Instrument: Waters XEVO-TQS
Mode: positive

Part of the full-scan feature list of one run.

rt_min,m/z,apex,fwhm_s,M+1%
0.64,415.222,1.3e8,3,-
0.64,415.158,1.3e8,3,-
0.64,415.094,1.3e8,3,-
0.64,415.030,1.3e8,3,-
0.64,414.966,1.3e8,3,-
0.64,414.902,1.3e8,3,-
0.67,831.602,2.2e7,146,-
0.69,326.177,1.9e7,143,-
0.69,833.074,1.8e7,149,-
0.69,326.241,1.7e7,143,-
0.71,832.562,2.0e7,154,-
0.71,542.158,2.0e7,193,-
0.71,326.369,1.9e7,149,-
0.73,570.579,1.9e7,206,-
0.73,833.266,1.8e7,131,-
0.73,326.113,1.8e7,147,-
0.73,139.945,1.7e7,44,-
0.75,362.666,3.4e7,385,-
0.75,240.266,3.0e7,221,-
0.75,487.813,2.5e7,176,-
0.75,388.592,2.5e7,204,-
0.75,542.286,2.0e7,217,-
0.75,570.515,2.0e7,224,-
0.75,402.227,1.8e7,197,-
0.75,326.305,1.8e7,130,-
0.75,140.137,1.7e7,64,-
0.76,570.451,1.9e7,189,-
0.76,535.693,1.8e7,88,-
0.78,460.415,1.9e7,237,-
0.78,401.907,1.8e7,12,-
0.80,460.095,2.1e7,179,-
0.80,542.414,1.9e7,181,-
0.80,542.350,1.9e7,245,-
0.80,542.478,1.9e7,231,-
0.80,326.049,1.8e7,104,-
0.82,541.966,1.8e7,152,-
0.84,570.323,2.0e7,193,-
0.87,240.330,3.2e7,233,-
0.87,542.222,1.9e7,227,-
0.87,542.094,1.8e7,174,-
0.96,459.967,2.1e7,255,-
0.98,349.287,1.9e7,192,-
0.98,349.095,1.9e7,256,-
0.98,536.205,1.9e7,85,-
0.98,348.967,1.8e7,212,-
1.02,268.434,2.0e7,399,-
1.02,570.131,1.7e7,190,-
1.07,459.903,2.4e7,184,-
1.09,239.946,2.9e7,412,-
1.09,536.141,1.9e7,96,-
1.13,832.946,1.9e7,144,-
1.24,460.223,2.0e7,225,-
1.31,359.594,3.2e7,78,-
1.33,460.480,2.1e7,214,-
1.36,401.971,1.8e7,54,-
1.38,334.692,3.0e7,298,-
1.38,402.035,1.9e7,168,-
1.38,402.099,1.9e7,155,-
1.38,402.291,1.8e7,184,-
1.38,402.163,1.8e7,154,-
1.40,570.387,1.9e7,251,-
1.42,570.259,1.8e7,237,-
1.44,240.522,2.2e7,234,-
1.44,460.352,2.0e7,225,-
1.47,402.355,1.8e7,263,-
1.49,460.543,1.8e7,169,-
1.53,570.195,1.9e7,236,-
1.62,239.882,2.4e7,405,-
1.66,239.818,2.2e7,382,-
1.71,686.627,1.8e7,81,-
1.73,240.202,2.9e7,409,-
1.80,570.643,1.8e7,210,-
1.82,460.287,2.1e7,260,-
1.82,570.067,1.8e7,163,-
2.06,349.223,1.8e7,204,-
2.35,303.644,3.3e7,217,-
2.35,305.628,2.6e7,458,-
2.53,268.498,2.0e7,339,-
3.69,145.131,1.9e7,231,-
3.84,145.067,1.9e7,201,-
3.91,180.599,3.1e7,156,-
3.91,180.535,2.4e7,173,-
3.91,262.928,2.2e7,98,-
3.93,140.073,7.6e7,131,-
3.93,140.009,7.2e7,134,-
3.93,139.881,6.9e7,132,-
3.93,140.265,5.3e7,130,-
3.97,139.689,6.2e7,132,-
3.97,144.875,1.8e7,255,-
3.99,139.625,5.9e7,132,-
3.99,262.736,2.1e7,87,-
4.00,180.919,4.4e7,179,-
4.02,140.201,6.7e7,133,-
4.04,140.137,7.3e7,130,-
4.04,139.817,7.0e7,131,-
4.04,181.175,4.2e7,201,-
4.04,139.497,3.1e7,109,-
4.06,139.753,6.6e7,133,-
4.06,139.561,4.4e7,142,-
4.06,180.855,4.4e7,179,-
